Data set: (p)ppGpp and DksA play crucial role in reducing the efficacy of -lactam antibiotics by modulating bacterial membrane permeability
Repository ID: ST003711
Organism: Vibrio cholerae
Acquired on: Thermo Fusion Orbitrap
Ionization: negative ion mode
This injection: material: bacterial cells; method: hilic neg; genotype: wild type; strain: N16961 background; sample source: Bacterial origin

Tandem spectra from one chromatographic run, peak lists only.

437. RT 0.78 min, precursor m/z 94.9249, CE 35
ProductMz = 60.4758 51.3536 71.0628
RA = 100 89 83

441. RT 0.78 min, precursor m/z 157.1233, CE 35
ProductMz = 59.0135
RA = 100

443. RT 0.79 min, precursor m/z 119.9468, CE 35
ProductMz = 59.0135 60.0168
RA = 100 7

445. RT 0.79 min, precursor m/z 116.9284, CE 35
ProductMz = 99.9255 116.9282 59.0134 91.8770 61.0936
RA = 100 65 16 8 7

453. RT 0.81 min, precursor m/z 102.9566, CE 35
ProductMz = 59.0133 93.3795 56.7848 90.5611 66.2694 63.4404 68.2304 51.0900 64.2123 98.2042
RA = 100 39 39 37 35 34 33 33 32 32

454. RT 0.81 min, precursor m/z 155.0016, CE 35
ProductMz = 59.0135
RA = 100

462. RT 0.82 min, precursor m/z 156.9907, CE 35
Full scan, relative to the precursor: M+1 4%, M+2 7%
ProductMz = 59.0135
RA = 100

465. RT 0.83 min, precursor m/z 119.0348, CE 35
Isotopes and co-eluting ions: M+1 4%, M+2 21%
ProductMz = 59.0135
RA = 100

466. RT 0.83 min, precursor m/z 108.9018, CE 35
ProductMz = 69.8108 51.9982 55.2596 67.1798 78.3324 72.2913
RA = 100 87 85 83 81 80

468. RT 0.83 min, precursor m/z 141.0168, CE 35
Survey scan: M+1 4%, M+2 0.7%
ProductMz = 59.0135
RA = 100

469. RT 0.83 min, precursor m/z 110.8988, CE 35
ProductMz = 76.0174 72.4797 50.7301 56.1039 57.4021 65.3646 51.1049 93.7950
RA = 100 94 92 90 88 86 84 83

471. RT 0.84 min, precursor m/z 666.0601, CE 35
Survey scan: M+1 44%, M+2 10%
ProductMz = 666.0587 184.0398 620.0662 358.9999 221.0602 249.0551 636.0631 193.0655 248.0471 179.0090
RA = 100 7 4 4 3 3 2 1 1 1

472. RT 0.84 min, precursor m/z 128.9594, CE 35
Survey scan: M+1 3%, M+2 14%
ProductMz = 57.9569 60.9949 61.0857 63.9445
RA = 100 95 79 73

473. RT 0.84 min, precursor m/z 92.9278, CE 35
ProductMz = 59.0134 65.0140 66.1737 61.8112 84.1268 69.7762 57.9019
RA = 100 100 49 49 49 47 47

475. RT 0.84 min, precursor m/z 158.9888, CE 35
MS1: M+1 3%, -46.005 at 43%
ProductMz = 59.0135 61.0177 116.9280 60.0167
RA = 100 8 4 3

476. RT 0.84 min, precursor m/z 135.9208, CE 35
ProductMz = 61.9879 99.9251 70.8844
RA = 100 46 24

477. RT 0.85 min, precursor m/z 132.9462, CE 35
ProductMz = 59.0135 81.0222 116.0399 96.0311
RA = 100 42 41 40

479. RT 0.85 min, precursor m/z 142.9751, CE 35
ProductMz = 59.0135
RA = 100

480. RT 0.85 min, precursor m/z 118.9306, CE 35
ProductMz = 59.0135
RA = 100

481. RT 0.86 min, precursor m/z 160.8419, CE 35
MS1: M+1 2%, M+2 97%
ProductMz = 160.8416 126.0951 101.0601 59.0134 58.0763 87.9840
RA = 100 20 19 19 17 17

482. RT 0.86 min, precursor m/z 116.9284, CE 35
ProductMz = 99.9254 116.9282 59.0134 109.9913
RA = 100 87 32 9

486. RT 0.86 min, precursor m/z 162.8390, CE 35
ProductMz = 162.8388 102.8956 87.0523 82.9746
RA = 100 18 18 17

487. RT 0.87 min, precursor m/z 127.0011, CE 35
ProductMz = 59.0135 107.9482 120.3883 111.3331 100.8424 63.5759 57.7478 85.6840 51.2332 91.7365
RA = 100 12 11 11 10 10 10 9 9 9

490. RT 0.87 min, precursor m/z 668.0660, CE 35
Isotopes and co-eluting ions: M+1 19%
ProductMz = 668.0626 339.1998 340.2025 325.1842 326.1866 327.1805 184.0397 341.1927 342.1991 590.9687
RA = 100 29 20 19 16 13 8 7 5 4

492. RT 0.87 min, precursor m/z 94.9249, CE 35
ProductMz = 79.4724 79.4783 64.3421 91.5674 92.8391 73.3464 51.6185
RA = 100 83 75 75 72 71 70

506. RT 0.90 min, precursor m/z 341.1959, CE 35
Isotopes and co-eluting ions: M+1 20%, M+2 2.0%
ProductMz = 341.1940 185.0076 184.0150 183.0118 185.0165 186.0159 199.0232 171.9999 119.0499 241.0695
RA = 100 42 13 11 7 5 2 1 1 1

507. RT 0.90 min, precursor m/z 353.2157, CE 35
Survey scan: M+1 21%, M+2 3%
ProductMz = 353.2180 183.0117 96.9597 197.0272 184.0200 79.9570 112.9369 122.9753 239.0746 198.0350
RA = 100 36 24 4 4 3 2 2 1 1

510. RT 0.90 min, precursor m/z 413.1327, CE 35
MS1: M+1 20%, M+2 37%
ProductMz = 339.1994 183.0117 340.2018 255.2330
RA = 100 13 9 2

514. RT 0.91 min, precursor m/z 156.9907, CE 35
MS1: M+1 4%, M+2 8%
ProductMz = 59.0135
RA = 100

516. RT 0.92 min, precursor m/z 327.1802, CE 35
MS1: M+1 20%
ProductMz = 327.1809 185.0076 184.0149 183.0117 185.0164 186.0158 199.0231 171.9998 119.0497 186.0246
RA = 100 47 13 11 7 7 2 1 1 1

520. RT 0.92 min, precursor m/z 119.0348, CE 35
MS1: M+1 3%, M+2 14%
ProductMz = 59.0135
RA = 100

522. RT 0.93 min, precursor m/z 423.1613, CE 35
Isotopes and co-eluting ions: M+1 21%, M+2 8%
ProductMz = 325.1838 339.1995 183.0117 326.1872 340.2027 184.0192 80.9647
RA = 100 32 13 9 4 3 2

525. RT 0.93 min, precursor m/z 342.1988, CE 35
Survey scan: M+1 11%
ProductMz = 342.1978 185.0076 186.0104 185.0159 184.0141 183.0112 334.2038 85.0651 81.9522 201.1016
RA = 100 27 17 5 4 3 1 1 1 1

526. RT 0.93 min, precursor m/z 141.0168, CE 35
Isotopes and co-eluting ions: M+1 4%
ProductMz = 59.0135
RA = 100

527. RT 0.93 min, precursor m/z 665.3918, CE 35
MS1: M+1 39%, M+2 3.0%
ProductMz = 339.1994 325.1838 227.2013 199.1698 255.2326 326.1868 183.0116 340.2025 152.9953 228.2049
RA = 100 92 29 12 8 8 5 5 4 3

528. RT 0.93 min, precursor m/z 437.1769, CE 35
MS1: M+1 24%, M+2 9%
ProductMz = 339.1994 340.2027 183.0118 150.0169
RA = 100 12 10 2

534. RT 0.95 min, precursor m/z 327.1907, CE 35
ProductMz = 185.0076 184.0148 183.0117 185.0164 186.0159 87.0083 199.0230 119.0496 186.0252 200.0304
RA = 100 27 25 18 17 7 4 4 3 2

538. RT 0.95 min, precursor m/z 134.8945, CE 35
ProductMz = 134.8942 99.9253 60.8927 107.0495 86.0056 53.0393 72.9254 62.8915
RA = 100 51 18 18 15 15 15 14

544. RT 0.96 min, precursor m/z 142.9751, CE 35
ProductMz = 59.0135 133.9639 71.0145
RA = 100 3 3

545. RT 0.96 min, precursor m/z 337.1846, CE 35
ProductMz = 337.1838 96.9597 293.2854 183.0115 205.1589 79.9568 149.9997 131.0258 150.0077 149.9711
RA = 100 21 14 8 4 3 3 3 3 3

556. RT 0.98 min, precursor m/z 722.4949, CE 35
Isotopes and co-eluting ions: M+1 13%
ProductMz = 254.2204 722.4966 253.2170 256.2368 255.2328 255.2218 257.2389 152.9954 78.9587 258.2415
RA = 100 98 80 54 47 28 21 19 9 5

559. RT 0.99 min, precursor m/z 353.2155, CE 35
ProductMz = 308.3036 309.3065 353.2162 96.9597 183.0118 307.3004 290.2931 79.9569 197.0271 111.9414
RA = 100 62 46 35 22 15 7 6 6 5

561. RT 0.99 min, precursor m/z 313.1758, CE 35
ProductMz = 91.0217 185.0079 74.9904 93.0010 253.2164 75.0082 267.2690 184.0149 185.0166 186.0152
RA = 100 27 26 12 12 7 7 7 5 4

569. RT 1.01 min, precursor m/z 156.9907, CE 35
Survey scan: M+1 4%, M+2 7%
ProductMz = 59.0135
RA = 100

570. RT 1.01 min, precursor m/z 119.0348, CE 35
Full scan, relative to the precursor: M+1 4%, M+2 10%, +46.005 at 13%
ProductMz = 59.0135
RA = 100

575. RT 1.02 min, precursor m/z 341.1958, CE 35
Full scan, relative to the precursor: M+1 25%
ProductMz = 281.2483 341.1935 59.0135 185.0073 282.2518
RA = 100 7 3 2 2

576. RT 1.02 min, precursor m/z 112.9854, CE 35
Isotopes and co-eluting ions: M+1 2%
ProductMz = 68.9954
RA = 100

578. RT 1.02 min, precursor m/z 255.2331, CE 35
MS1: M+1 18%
ProductMz = 255.2327
RA = 100

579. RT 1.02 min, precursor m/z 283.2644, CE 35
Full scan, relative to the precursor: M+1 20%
ProductMz = 283.2640
RA = 100

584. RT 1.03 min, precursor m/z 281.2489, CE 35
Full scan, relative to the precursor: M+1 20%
ProductMz = 281.2483
RA = 100

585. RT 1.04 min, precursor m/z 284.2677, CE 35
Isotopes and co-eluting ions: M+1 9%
ProductMz = 284.2673 283.2640
RA = 100 13

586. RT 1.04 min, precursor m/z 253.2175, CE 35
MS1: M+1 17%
ProductMz = 253.2170
RA = 100

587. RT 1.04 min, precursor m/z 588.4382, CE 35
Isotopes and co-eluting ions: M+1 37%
ProductMz = 528.4164 290.1871 529.4197
RA = 100 11 11

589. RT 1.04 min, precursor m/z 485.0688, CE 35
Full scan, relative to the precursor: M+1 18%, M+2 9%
ProductMz = 387.0340 230.9778 367.0277 248.9881 240.9986 309.0059 327.0164 256.2359 255.2326 307.0102
RA = 100 42 41 39 32 32 27 27 23 22

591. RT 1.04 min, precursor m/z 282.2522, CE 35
ProductMz = 282.2517 281.2482
RA = 100 10

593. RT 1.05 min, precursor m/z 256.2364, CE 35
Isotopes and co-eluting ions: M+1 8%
ProductMz = 256.2361 255.2327
RA = 100 9

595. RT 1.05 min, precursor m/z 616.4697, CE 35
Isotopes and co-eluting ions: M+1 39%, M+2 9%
ProductMz = 556.4476 374.2443 290.1870 241.2168 255.2325 256.2360 557.4506 89.0425 257.2388 284.2674
RA = 100 40 11 11 9 9 8 6 5 4

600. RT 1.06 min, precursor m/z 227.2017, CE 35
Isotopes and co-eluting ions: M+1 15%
ProductMz = 227.2014
RA = 100

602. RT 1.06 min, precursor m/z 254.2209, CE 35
ProductMz = 254.2204 59.0135
RA = 100 1

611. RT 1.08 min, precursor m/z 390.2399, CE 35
ProductMz = 59.0135 390.2394 60.0169 372.2289 175.0145 248.1037
RA = 100 38 8 4 3 2

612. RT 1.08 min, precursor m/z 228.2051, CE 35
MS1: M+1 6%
ProductMz = 228.2047 227.2013
RA = 100 10

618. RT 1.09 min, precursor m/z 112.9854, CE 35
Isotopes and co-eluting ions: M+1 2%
ProductMz = 68.9954
RA = 100

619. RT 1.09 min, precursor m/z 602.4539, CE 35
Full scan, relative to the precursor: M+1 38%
ProductMz = 374.2445 227.2014 375.2477
RA = 100 27 6

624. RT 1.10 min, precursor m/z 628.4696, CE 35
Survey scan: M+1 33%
ProductMz = 374.2444 253.2170 375.2476
RA = 100 34 6

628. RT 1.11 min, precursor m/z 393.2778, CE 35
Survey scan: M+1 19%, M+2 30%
ProductMz = 59.0136 227.2017 257.1546 255.2331 61.0177 60.0168 61.9879 98.0943 95.0688 282.8850
RA = 100 31 31 27 24 23 21 18 17 16

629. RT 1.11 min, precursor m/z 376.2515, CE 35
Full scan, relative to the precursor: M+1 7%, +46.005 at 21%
ProductMz = 376.2505 233.1125 234.1156 291.1899 232.1089 292.1933 290.1848 318.1718 59.0133 360.2201
RA = 100 3 2 2 2 1 1 1 1 1

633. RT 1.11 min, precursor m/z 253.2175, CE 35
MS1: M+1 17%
ProductMz = 253.2169
RA = 100

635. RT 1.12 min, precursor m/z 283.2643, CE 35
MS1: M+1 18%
ProductMz = 283.2640
RA = 100

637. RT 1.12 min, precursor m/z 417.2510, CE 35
ProductMz = 59.0135 374.2443 375.2476
RA = 100 83 8

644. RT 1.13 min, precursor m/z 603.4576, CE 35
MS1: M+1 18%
ProductMz = 375.2477 374.2444 227.2013 228.2046 177.0554 133.0654 376.2498
RA = 100 79 29 17 12 8 4

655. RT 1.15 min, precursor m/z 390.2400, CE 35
ProductMz = 59.0135 390.2393 60.0169 372.2284 175.0144 248.1035 290.1868
RA = 100 29 9 3 3 3 2

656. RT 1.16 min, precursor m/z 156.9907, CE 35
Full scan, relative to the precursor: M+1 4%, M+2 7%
ProductMz = 59.0135
RA = 100

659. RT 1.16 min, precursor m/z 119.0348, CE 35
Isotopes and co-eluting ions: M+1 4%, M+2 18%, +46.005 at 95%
ProductMz = 59.0135
RA = 100

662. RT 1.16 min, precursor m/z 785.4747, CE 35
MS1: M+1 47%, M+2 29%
ProductMz = 410.2216 253.2169 281.2484 374.2444 61.9880 162.9393 311.6756 571.8186 560.0110 703.5572
RA = 100 61 48 40 23 20 16 16 16 16

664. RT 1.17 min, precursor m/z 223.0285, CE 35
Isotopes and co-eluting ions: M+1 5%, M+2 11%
ProductMz = 223.0280 74.9905 149.0090 61.9879 93.0007 59.0134 110.1132 62.0635 75.0858
RA = 100 33 30 12 11 8 6 6 6

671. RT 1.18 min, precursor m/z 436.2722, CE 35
ProductMz = 61.9880 376.2505 375.2477 374.2444 59.0135 377.2530
RA = 100 43 21 7 3 2

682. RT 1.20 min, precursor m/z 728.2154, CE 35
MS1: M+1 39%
ProductMz = 728.2145 548.1725 465.1355 509.1616 592.1986 684.1870 535.1400 253.2170 535.1794 281.2482
RA = 100 54 48 38 23 17 7 6 5 4

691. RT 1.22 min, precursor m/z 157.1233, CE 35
ProductMz = 59.0135
RA = 100

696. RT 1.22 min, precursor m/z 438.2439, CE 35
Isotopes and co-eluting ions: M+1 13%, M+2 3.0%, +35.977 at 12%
ProductMz = 61.9880 162.9393
RA = 100 3

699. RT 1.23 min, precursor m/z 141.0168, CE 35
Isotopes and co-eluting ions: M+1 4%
ProductMz = 59.0135
RA = 100

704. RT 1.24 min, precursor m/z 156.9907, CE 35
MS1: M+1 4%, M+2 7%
ProductMz = 59.0135
RA = 100

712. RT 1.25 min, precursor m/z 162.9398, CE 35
ProductMz = 61.9880 91.0549 53.1305 83.7193
RA = 100 2 2 2

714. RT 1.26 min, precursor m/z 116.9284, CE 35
ProductMz = 99.9254 116.9281 59.0134 66.8819 54.9940 51.9507
RA = 100 75 7 5 4 4

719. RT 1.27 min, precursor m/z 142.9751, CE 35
ProductMz = 59.0135
RA = 100

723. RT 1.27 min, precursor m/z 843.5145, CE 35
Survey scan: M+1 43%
ProductMz = 255.2325 645.4494 253.2166 152.9953 391.2240 78.9585 281.2485 843.5137 50.9334 197.0558
RA = 100 57 36 34 20 15 15 9 7 7

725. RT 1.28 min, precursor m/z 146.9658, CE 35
ProductMz = 99.0082 99.2424 144.0833 75.9761 95.4447 69.1308 69.1100 72.4627 94.5657
RA = 100 17 16 15 15 15 15 13 13

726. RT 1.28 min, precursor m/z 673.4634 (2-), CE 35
ProductMz = 253.2169 255.2328 173.5549 239.2010 254.2202 256.2351 673.4658 152.9952 241.2178 102.8569
RA = 100 50 14 13 12 10 10 8 7 6

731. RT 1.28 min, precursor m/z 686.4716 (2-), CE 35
ProductMz = 253.2170 686.4756 450.2619 254.2203 225.1856 140.0114
RA = 100 29 3 3 3 2

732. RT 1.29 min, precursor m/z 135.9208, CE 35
ProductMz = 105.0125 78.1016 54.9099 99.9254
RA = 100 83 75 69

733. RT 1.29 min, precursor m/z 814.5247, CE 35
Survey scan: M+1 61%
ProductMz = 253.2168 281.2485 716.5181 254.2202 255.2327 78.9586 814.5247 714.5063 149.9890 283.2664
RA = 100 65 33 17 16 12 12 10 10 8

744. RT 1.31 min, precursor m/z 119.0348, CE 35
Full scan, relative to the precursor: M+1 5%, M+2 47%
ProductMz = 59.0135
RA = 100

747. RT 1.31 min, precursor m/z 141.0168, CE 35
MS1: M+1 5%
ProductMz = 59.0135
RA = 100

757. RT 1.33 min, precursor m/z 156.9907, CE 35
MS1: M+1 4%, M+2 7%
ProductMz = 59.0135
RA = 100

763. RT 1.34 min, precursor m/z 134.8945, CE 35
ProductMz = 134.8942 99.9254 107.0498 91.0549 88.9168
RA = 100 43 9 8 5

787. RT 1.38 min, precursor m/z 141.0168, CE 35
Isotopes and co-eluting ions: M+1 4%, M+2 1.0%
ProductMz = 59.0135 78.9183
RA = 100 2

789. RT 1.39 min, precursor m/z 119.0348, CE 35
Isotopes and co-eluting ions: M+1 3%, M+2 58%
ProductMz = 59.0135
RA = 100

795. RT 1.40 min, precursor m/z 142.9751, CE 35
ProductMz = 59.0135 80.9162
RA = 100 3

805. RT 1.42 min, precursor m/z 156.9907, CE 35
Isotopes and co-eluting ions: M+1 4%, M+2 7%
ProductMz = 59.0135
RA = 100

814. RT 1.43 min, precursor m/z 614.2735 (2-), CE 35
ProductMz = 253.2170 255.2325 346.0553 78.9587 614.2709 96.9693 254.2200 256.2363 426.0220 158.9248
RA = 100 55 39 32 22 21 20 7 7 6

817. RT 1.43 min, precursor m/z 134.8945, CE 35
ProductMz = 134.8942 99.9255 107.0495 59.0133 107.0357
RA = 100 34 7 5 4
